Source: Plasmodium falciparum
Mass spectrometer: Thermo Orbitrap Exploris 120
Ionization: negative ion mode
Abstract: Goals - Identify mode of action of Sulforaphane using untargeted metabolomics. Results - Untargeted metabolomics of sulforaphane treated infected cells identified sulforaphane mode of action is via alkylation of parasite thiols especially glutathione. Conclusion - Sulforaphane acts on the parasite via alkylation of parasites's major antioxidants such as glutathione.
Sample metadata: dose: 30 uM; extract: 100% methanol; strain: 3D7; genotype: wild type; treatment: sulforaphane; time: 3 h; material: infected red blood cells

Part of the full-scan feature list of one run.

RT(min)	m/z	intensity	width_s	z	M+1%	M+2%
12.19	772.759	6.4e5	9	-	-	-
12.19	701.789	4.5e5	8	-	-	-
12.19	603.812	4.0e5	10	-	-	-
12.19	712.780	3.8e5	9	-	-	-
12.19	663.791	3.8e5	9	-	-	-
12.19	123.902	3.6e5	55	-	-	-
12.19	366.045	3.5e5	11	-	-	-
12.19	990.695	3.5e5	6	-	-	-
12.19	98.974	3.4e5	11	-	-	-
12.19	761.768	3.2e5	9	-	-	-
12.19	881.727	2.2e5	8	-	-	-
12.19	919.724	2.2e5	7	-	-	-
12.19	387.010	2.0e5	7	-	-	-
12.19	467.035	1.9e5	12	-	-	-
12.19	296.895	1.4e5	9	-	-	-
12.19	565.012	1.3e5	11	-	-	-
12.19	168.991	1.3e5	7	-	-	-
12.19	878.064	1.1e5	5	-	-	-
12.19	125.899	9.4e4	57	-	-	-
12.19	976.040	9.2e4	7	-	-	-
12.19	356.861	8.8e4	9	-	-	-
12.19	942.687	8.0e4	8	-	-	-
12.19	943.380	7.2e4	5	-	-	-
12.19	944.036	7.1e4	5	-	-	-
12.19	844.711	6.8e4	8	-	-	-
12.21	174.947	5.9e5	12	-	-	-
12.21	870.736	5.1e5	8	-	-	-
12.21	614.803	4.1e5	7	-	-	-
12.21	543.832	3.2e5	9	-	-	-
12.21	930.716	2.4e5	7	-	-	-
12.21	941.706	2.3e5	5	-	-	-
12.21	843.730	1.9e5	5	-	-	-
12.21	952.698	1.7e5	6	-	-	-
12.21	1001.686	1.5e5	6	-	-	-
12.21	132.946	1.4e5	10	-	-	-
12.21	845.404	9.3e4	5	-	-	-
12.21	812.745	8.4e4	5	-	-	-
12.21	910.722	8.4e4	5	-	-	-
12.21	950.709	8.4e4	6	-	-	-
12.21	625.948	8.2e4	7	-	-	-
12.21	918.050	7.7e4	6	-	-	-
12.21	925.377	7.6e4	5	-	-	-
12.22	289.033	6.6e5	9	-	-	-
12.22	794.741	5.6e5	5	-	-	-
12.22	892.718	4.2e5	8	-	-	-
12.22	783.750	2.9e5	6	-	-	-
12.22	821.748	2.6e5	9	-	-	-
12.22	723.771	2.6e5	10	-	-	-
12.22	734.762	2.3e5	7	-	-	-
12.22	979.704	2.1e5	8	-	-	-
12.22	832.739	2.0e5	9	-	-	-
12.22	903.709	1.8e5	5	-	-	-
12.22	745.753	1.8e5	5	-	-	-
12.22	1023.667	1.3e5	4	-	-	-
12.22	514.333	1.1e5	12	-	-	-
12.22	932.703	9.5e4	7	-	-	-
12.22	900.044	9.4e4	4	-	-	-
12.22	834.727	9.0e4	4	-	-	-
12.22	900.700	7.2e4	5	-	-	-
12.24	696.764	6.3e5	7	-	-	-
12.24	816.723	4.4e5	5	-	-	-
12.24	565.814	3.8e5	7	1	18	-
12.24	527.816	3.8e5	5	-	-	-
12.24	636.785	3.4e5	5	-	-	-
12.24	516.825	3.3e5	6	-	-	-
12.24	914.700	3.2e5	5	-	-	-
12.24	625.794	3.1e5	7	-	-	-
12.24	685.773	3.0e5	5	-	-	-
12.24	197.895	2.7e5	12	-	-	-
12.24	467.837	2.3e5	6	-	-	-
12.24	756.744	2.2e5	5	-	-	-
12.24	936.683	2.1e5	5	-	-	-
12.24	1012.677	2.0e5	5	-	-	-
12.24	854.721	1.8e5	5	-	-	-
12.24	318.877	1.8e5	12	-	-	-
12.24	805.732	1.5e5	6	-	-	-
12.24	865.712	1.5e5	5	-	-	-
12.24	887.694	1.4e5	4	-	-	-
12.24	505.835	1.4e5	9	-	-	-
12.24	963.689	1.3e5	5	-	-	-
12.24	1034.658	1.3e5	4	-	-	-
12.24	527.971	1.3e5	16	-	-	-
12.24	974.679	1.2e5	5	-	-	-
12.24	340.858	1.2e5	11	-	-	-
12.24	947.672	8.6e4	5	-	-	-
12.24	985.670	8.2e4	5	-	-	-
12.24	93.021	7.2e4	33	-	-	-
12.25	358.869	6.7e5	10	-	-	-
12.25	718.746	4.6e5	5	-	-	-
12.25	587.796	3.1e5	5	-	-	-
12.25	180.952	3.0e5	13	-	-	-
12.25	538.808	2.7e5	5	-	-	-
12.25	647.776	2.6e5	5	-	-	-
12.25	220.900	2.4e5	11	-	-	-
12.25	560.789	2.3e5	5	-	-	-
12.25	658.767	2.2e5	5	-	-	-
12.25	838.705	1.9e5	5	-	-	-
12.25	707.755	1.9e5	5	-	-	-
12.25	860.687	1.9e5	5	-	-	-
12.25	778.726	1.9e5	5	-	-	-
